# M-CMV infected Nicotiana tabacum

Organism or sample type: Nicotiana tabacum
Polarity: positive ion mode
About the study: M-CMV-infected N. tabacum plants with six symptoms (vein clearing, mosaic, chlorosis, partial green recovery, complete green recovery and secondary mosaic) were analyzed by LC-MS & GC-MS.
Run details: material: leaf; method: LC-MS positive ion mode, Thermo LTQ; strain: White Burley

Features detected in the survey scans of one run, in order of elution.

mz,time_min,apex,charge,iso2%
523.4,4.24,2.9e4,1,-
390.2,4.24,2.9e4,-,-
274.1,4.24,2.1e4,-,-
259.1,4.24,1.7e4,-,-
276.1,4.24,1.7e4,-,-
389.1,4.24,1.4e4,-,-
744.0,4.24,1.2e4,-,-
327.3,4.24,1.2e4,-,-
309.3,4.25,3.0e4,-,-
257.1,4.25,1.9e4,-,-
432.4,4.25,1.4e4,-,-
273.3,4.25,1.3e4,-,-
238.2,4.26,3.9e4,-,-
260.1,4.26,2.5e4,-,-
94.0,4.26,2.5e4,-,-
375.4,4.26,2.5e4,1,23
362.2,4.26,2.0e4,-,-
308.6,4.26,1.3e4,-,-
298.2,4.26,1.8e4,-,-
842.2,4.26,1.3e4,-,-
266.3,4.27,1.3e4,-,-
346.3,4.28,2.7e4,-,-
880.0,4.28,1.2e4,-,-
433.4,4.28,2.6e4,1,-
223.2,4.28,1.6e4,-,-
268.1,4.29,2.3e4,-,-
464.6,4.29,1.6e4,-,-
983.9,4.31,1.5e4,-,-
226.1,4.32,4.1e4,-,-
520.0,4.32,2.8e4,-,-
323.3,4.32,2.4e4,-,-
406.3,4.32,1.9e4,-,-
143.1,4.32,1.9e4,-,-
404.2,4.32,1.8e4,-,-
282.2,4.32,1.6e4,-,-
221.1,4.32,1.5e4,-,-
440.8,4.32,1.3e4,-,-
515.2,4.32,1.2e4,-,-
405.2,4.33,3.6e4,-,-
390.3,4.33,2.7e4,-,-
407.3,4.33,1.1e4,-,-
290.3,4.34,6.4e4,1,-
488.2,4.34,5.5e4,1,-
493.3,4.34,3.9e4,1,-
300.3,4.34,2.8e4,-,-
315.2,4.34,2.2e4,-,-
389.4,4.34,2.0e4,-,-
344.3,4.34,1.9e4,-,-
525.4,4.34,1.4e4,-,-
345.4,4.34,1.3e4,-,-
382.4,4.34,1.3e4,-,-
105.2,4.34,4.3e4,-,-
190.1,4.34,3.8e4,-,-
286.3,4.34,3.5e4,-,-
381.3,4.34,2.6e4,-,-
303.5,4.34,2.5e4,-,-
358.3,4.34,1.5e4,-,-
285.2,4.34,1.5e4,-,-
337.5,4.34,1.3e4,-,-
385.3,4.34,1.2e4,-,-
446.6,4.34,1.1e4,-,-
104.0,4.35,2.5e4,-,-
86.4,4.36,4.3e4,-,-
330.3,4.36,3.3e4,-,-
352.2,4.36,2.5e4,-,-
357.3,4.36,2.5e4,-,-
331.3,4.36,2.1e4,-,-
312.2,4.36,1.5e4,-,-
325.3,4.36,1.4e4,-,-
332.3,4.36,1.3e4,-,-
284.2,4.36,1.2e4,-,-
377.3,4.36,2.1e4,-,-
189.1,4.36,2.1e4,-,-
178.1,4.36,1.5e4,-,-
334.3,4.36,1.1e4,-,-
423.3,4.36,1.1e4,-,-
206.1,4.37,4.1e4,-,-
441.1,4.37,1.7e4,-,-
378.4,4.37,1.4e4,-,-
101.0,4.38,2.6e4,-,-
225.1,4.38,2.1e4,-,-
297.1,4.38,1.5e4,-,-
247.1,4.38,1.4e4,-,-
220.1,4.39,4.2e4,-,-
582.2,4.39,1.5e4,1,-
251.1,4.39,1.2e4,-,-
433.5,4.39,1.1e4,-,-
492.4,4.39,1.6e4,-,-
179.4,4.40,2.7e4,-,-
514.3,4.40,1.2e4,-,-
295.9,4.42,5.7e4,-,-
343.3,4.42,1.4e4,-,-
515.5,4.42,1.2e4,-,-
107.0,4.42,2.2e4,-,-
160.2,4.43,2.4e4,-,-
245.1,4.43,1.2e4,-,-
161.0,4.44,4.9e4,-,-
94.1,4.44,3.6e4,-,-
581.7,4.44,1.2e4,-,-
807.5,4.45,4.5e4,1,21
395.4,4.45,1.7e4,-,-
829.6,4.45,1.7e4,1,-
358.4,4.45,4.3e4,1,-
374.2,4.46,3.2e4,-,-
375.3,4.46,1.7e4,-,-
329.3,4.46,1.5e4,-,-
379.2,4.46,1.3e4,-,-
92.2,4.47,3.9e4,-,-
346.2,4.47,3.9e4,-,-
222.1,4.47,3.1e4,-,-
407.4,4.47,1.8e4,-,-
448.2,4.47,1.8e4,-,-
351.3,4.47,1.3e4,-,-
556.9,4.47,1.2e4,-,-
433.4,4.48,2.4e4,1,19
954.5,4.48,2.3e4,1,-
428.2,4.48,1.9e4,-,-
140.1,4.48,1.4e4,-,-
331.3,4.48,1.3e4,-,-
408.4,4.48,1.2e4,-,-
328.2,4.48,2.1e4,-,-
231.2,4.48,1.9e4,-,-
427.5,4.48,1.3e4,-,-
453.4,4.48,1.2e4,-,-
598.2,4.49,4.5e4,1,-
162.1,4.49,2.2e4,-,-
637.5,4.49,1.6e4,-,-
155.1,4.49,1.5e4,-,-
904.0,4.49,1.5e4,-,-
452.1,4.49,1.5e4,-,-
603.5,4.49,1.4e4,-,-
638.4,4.49,1.2e4,1,-
156.1,4.49,1.2e4,-,-
361.3,4.50,1.7e4,-,-
904.4,4.50,1.7e4,-,-
321.2,4.50,1.5e4,-,-
323.2,4.51,2.3e4,-,-
253.2,4.51,1.5e4,-,-
298.1,4.51,1.1e4,-,-
348.3,4.51,3.7e4,-,-
325.4,4.51,3.4e4,1,-
353.4,4.51,2.1e4,-,-
352.3,4.51,1.8e4,-,-
340.2,4.51,1.7e4,-,-
252.3,4.51,1.5e4,-,-
346.4,4.51,1.5e4,-,-
291.3,4.51,1.5e4,-,-
120.0,4.51,1.4e4,-,-
231.7,4.52,1.7e4,-,-
546.5,4.52,1.7e4,1,-
480.4,4.52,1.3e4,-,-
523.4,4.53,6.1e4,-,-
524.4,4.53,4.6e4,1,-
220.1,4.53,3.0e4,-,-
302.3,4.53,1.9e4,-,-
80.2,4.53,1.6e4,-,-
393.3,4.53,1.5e4,-,-
545.6,4.53,1.4e4,-,-
826.5,4.53,1.3e4,-,-
212.1,4.54,3.4e4,-,-
294.5,4.54,1.4e4,-,-
539.2,4.54,1.4e4,-,-
425.3,4.55,4.7e4,1,-
372.4,4.55,3.8e4,-,-
466.4,4.55,1.3e4,-,-
699.5,4.55,1.3e4,-,-
537.2,4.55,1.2e4,-,-
465.4,4.55,1.2e4,-,-
418.3,4.55,1.2e4,-,-
423.4,4.55,1.2e4,-,-
579.4,4.55,1.1e4,1,-
701.6,4.55,1.1e4,1,-
538.2,4.55,1.1e4,-,-
420.3,4.55,5.1e4,1,-
379.3,4.55,2.7e4,1,-
463.9,4.55,1.1e4,-,-
823.4,4.56,1.5e4,-,-
332.2,4.57,1.2e4,-,-
925.7,4.57,4.8e4,-,-
927.3,4.57,3.2e4,-,-
928.0,4.57,2.6e4,1,-
467.3,4.57,2.1e4,-,-
543.2,4.57,2.0e4,-,-
479.2,4.57,2.0e4,-,-
522.4,4.57,1.8e4,-,-
125.0,4.57,1.8e4,-,-
921.7,4.57,1.3e4,-,-
669.4,4.57,1.2e4,-,-
86.4,4.58,6.1e4,-,-
290.3,4.58,4.7e4,-,-
377.2,4.58,4.1e4,1,-
461.3,4.58,1.9e4,-,-
313.3,4.58,1.7e4,-,-
481.2,4.58,1.3e4,-,-
601.1,4.58,1.2e4,-,-
879.6,4.58,1.2e4,-,-
623.6,4.58,1.1e4,-,-
519.3,4.58,1.1e4,-,-
214.2,4.59,5.2e4,-,-
236.1,4.59,2.9e4,-,-
